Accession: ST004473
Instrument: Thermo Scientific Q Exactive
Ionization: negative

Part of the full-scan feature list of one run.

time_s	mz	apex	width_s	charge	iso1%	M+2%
104	119.035	5.3e6	76	-	-	-
112	98.949	4.1e6	11	-	-	-
116	473.283	2.9e6	11	-	-	-
117	265.148	4.7e6	11	-	-	-
118	325.185	1.1e7	10	1	19	4
118	339.200	5.8e6	10	1	20	-
118	172.992	1.9e6	13	1	7	5
118	312.173	1.9e6	10	-	-	-
119	297.153	3.4e6	10	1	18	-
119	311.169	1.0e7	10	-	-	-
121	251.969	5.7e6	8	2	18	-
121	252.968	4.0e6	8	2	20	-
123	224.919	2.7e6	11	1	6	65
126	286.623	1.8e6	5	2	30	-
127	279.615	3.8e6	6	2	33	-
128	355.286	2.3e6	11	1	23	-
129	248.080	8.9e6	5	2	28	-
129	165.056	2.1e6	7	1	9	-
132	313.239	6.6e6	5	1	19	-
133	423.385	2.1e6	6	1	33	-
133	365.343	1.1e7	5	1	26	2
133	396.348	5.6e6	5	1	24	5
134	367.359	1.9e6	5	1	28	-
134	769.503	1.1e7	6	1	43	16
134	339.327	3.4e6	4	-	-	-
134	655.474	2.6e6	3	1	51	-
134	363.327	2.6e6	5	1	26	-
135	327.233	2.4e8	5	1	24	3
135	355.265	3.1e6	5	1	29	-
135	357.280	1.8e6	5	1	30	-
135	381.338	6.7e6	5	1	23	5
135	337.311	3.6e6	5	1	20	-
135	409.333	2.0e6	5	1	26	-
135	333.280	1.8e6	5	1	29	-
135	368.317	1.7e6	4	1	36	-
135	331.264	2.0e7	5	1	23	3
135	311.296	7.7e6	4	1	22	-
135	631.474	4.0e6	3	1	54	-
135	267.088	3.1e6	6	1	15	-
136	607.474	3.2e6	4	1	46	-
136	303.233	3.6e8	5	1	22	2
136	329.249	4.0e7	5	1	25	3
136	309.280	2.4e7	5	1	19	-
136	297.280	1.4e7	5	1	20	-
136	611.505	3.4e6	3	1	50	-
136	246.008	2.0e6	8	-	-	-
137	305.249	2.9e7	5	1	19	3
137	587.505	8.5e6	4	1	51	21
137	295.264	2.9e6	5	1	25	-
137	286.273	2.0e6	6	-	-	-
137	269.140	1.8e6	5	-	-	-
137	307.264	2.1e7	6	1	22	-
137	585.490	2.4e6	4	1	45	-
137	467.374	2.0e6	6	-	-	-
137	156.996	1.8e6	3	-	-	-
137	283.264	1.3e9	6	-	-	-
137	301.218	1.9e7	5	1	20	-
137	119.035	4.0e6	1	-	-	-
137	353.306	3.4e6	5	1	21	-
138	248.024	5.5e7	3	1	8	5
138	567.536	3.0e7	5	1	42	10
138	343.286	1.8e7	6	1	23	-
138	110.976	1.1e7	3	-	-	-
138	271.192	1.1e7	5	1	18	-
138	287.611	6.0e6	6	2	29	-
138	329.270	1.8e6	4	-	-	-
138	284.268	2.7e8	6	1	10	-
138	281.249	2.4e8	5	1	19	-
138	339.291	1.7e7	5	1	23	3
138	563.505	8.7e6	4	1	43	-
138	565.521	8.6e6	4	1	42	-
138	379.252	4.3e6	6	-	-	-
139	537.489	3.6e6	3	1	42	-
139	559.474	2.1e6	4	1	41	-
139	395.317	2.1e6	6	-	-	-
139	279.233	2.4e8	5	1	19	-
139	269.249	2.4e7	5	1	18	3
139	539.505	1.9e7	4	1	37	9
139	277.218	5.6e6	5	1	20	-
139	535.473	3.5e6	4	-	-	-
139	561.490	2.0e6	4	1	50	-
139	271.082	2.0e6	7	-	-	-
139	255.233	6.3e8	5	1	18	1
139	341.270	7.3e6	5	1	26	-
139	511.473	5.2e6	4	1	36	-
139	241.072	4.6e6	5	-	-	-
139	447.135	4.2e6	4	1	26	-
139	367.285	3.9e6	6	1	27	-
139	267.233	2.5e6	5	1	20	-
140	315.254	1.0e7	5	1	21	6
140	388.156	2.3e6	10	1	28	-
140	381.301	2.3e6	5	-	-	-
140	325.275	1.7e6	5	-	-	-
140	241.218	7.5e6	5	1	18	-
140	285.207	5.5e6	5	-	-	-
140	288.620	5.4e6	5	2	29	-
140	425.328	4.4e6	5	1	28	-
140	187.134	2.4e6	8	-	-	-
140	283.078	2.0e6	1	-	-	-
140	351.221	2.0e6	5	-	-	-
140	343.228	2.0e6	5	1	29	-
140	409.296	2.0e6	6	1	29	-
141	253.218	9.5e6	5	-	-	-
141	283.418	7.8e6	3	1	20	-
141	311.259	7.7e6	4	1	23	-
141	655.422	2.0e6	7	1	42	-
141	339.254	3.9e6	5	1	27	-
141	299.201	2.6e6	5	1	24	-
141	297.244	4.4e7	5	1	21	2
141	283.108	3.1e6	3	3	39	-
141	255.099	2.3e6	3	-	-	-
141	369.265	1.9e6	9	1	25	-
142	227.202	9.9e6	5	1	16	-
142	695.313	7.7e6	8	1	39	13
142	383.281	6.2e6	6	1	26	-
142	353.270	3.1e6	6	1	28	-
142	397.296	2.0e6	6	1	24	-
142	325.239	6.5e6	5	1	24	-
142	243.088	2.6e6	9	-	-	-
142	371.281	1.9e6	6	-	-	-
142	323.223	1.7e6	6	-	-	-
142	213.186	5.0e6	5	1	16	-
142	231.087	2.0e6	9	-	-	-
143	296.617	4.0e6	5	2	32	-
143	293.176	3.2e6	5	1	24	-
143	283.229	3.9e6	4	1	19	-
143	211.061	1.9e6	5	-	-	-
143	173.118	3.5e6	5	1	11	-
143	367.249	2.5e6	7	1	26	-
144	199.171	1.1e7	5	1	13	-
144	327.219	2.2e6	16	-	-	-
144	411.348	1.8e6	6	-	-	-
144	119.035	5.2e6	26	-	-	-
144	129.056	2.7e6	7	-	-	-
145	259.082	2.0e6	7	-	-	-
145	269.213	2.1e7	5	1	17	2
145	165.041	9.8e6	7	-	-	-
145	299.259	8.6e6	6	1	19	-
145	273.098	6.1e6	8	1	13	-
145	275.114	3.0e6	6	1	15	-
145	315.182	2.4e6	8	1	20	-
146	185.155	3.8e6	5	1	12	-
146	461.250	3.3e6	5	2	58	-
146	355.249	2.7e6	8	1	25	-
147	255.197	5.0e7	5	1	17	1
147	229.145	1.1e7	6	1	14	-
147	289.130	9.9e6	6	1	14	-
147	243.160	6.6e6	5	1	15	-
147	311.223	5.3e6	8	-	-	-
147	297.207	4.0e6	6	1	22	-
147	385.296	2.1e6	6	-	-	-
147	283.192	9.5e6	6	-	-	-
147	205.160	7.4e6	5	1	15	-
148	341.234	8.3e6	7	1	21	-
148	80.917	4.5e6	2	-	-	-
148	78.919	3.5e6	2	-	-	-
148	171.139	1.0e7	4	1	10	-
148	273.135	1.3e7	6	1	14	-
148	313.079	9.9e6	5	-	-	-
148	241.181	5.1e6	5	1	17	-
148	281.176	2.5e6	7	-	-	-
148	314.078	1.9e6	5	-	-	-
148	138.020	1.9e6	4	-	-	-
148	284.195	1.8e6	5	-	-	-
148	455.338	1.8e6	6	-	-	-
149	253.145	5.9e6	5	1	18	-
149	271.228	5.4e6	5	1	16	-
149	329.234	2.4e6	6	-	-	-
149	641.573	2.0e6	6	1	49	-
149	417.589	2.6e6	2	1	25	-
149	211.134	4.1e6	11	-	-	-
149	369.302	4.1e6	6	-	-	-
149	413.291	3.8e6	7	1	25	-
149	325.202	3.3e6	8	1	22	-
149	383.317	1.8e6	6	-	-	-
150	441.287	1.8e6	9	-	-	-
150	445.354	3.7e6	7	1	31	-
150	389.531	2.2e6	2	-	-	-
150	157.123	8.1e6	5	-	-	-
150	374.245	5.8e6	6	-	-	-
150	417.050	4.5e6	2	1	25	-
150	440.228	3.3e6	5	-	-	-
150	434.266	9.2e6	6	-	-	-
151	556.276	2.1e6	5	-	-	-
151	437.228	1.1e7	6	1	25	102
151	257.212	2.0e6	6	-	-	-
151	413.255	1.7e6	12	-	-	-
152	403.307	8.1e6	8	1	22	-
152	420.297	6.1e6	5	1	25	-
152	435.269	2.5e6	5	-	-	-
152	385.224	2.3e6	11	1	27	-
152	399.275	1.9e6	9	-	-	-
152	299.078	1.9e6	6	-	-	-
152	509.289	1.9e6	4	1	44	-
152	417.323	6.2e8	7	1	26	4
152	80.917	3.2e7	7	-	-	-
152	393.278	2.1e7	5	1	21	30
152	512.269	1.2e7	4	1	35	-
152	248.024	1.1e7	11	1	9	6
152	227.166	1.1e7	5	1	16	-
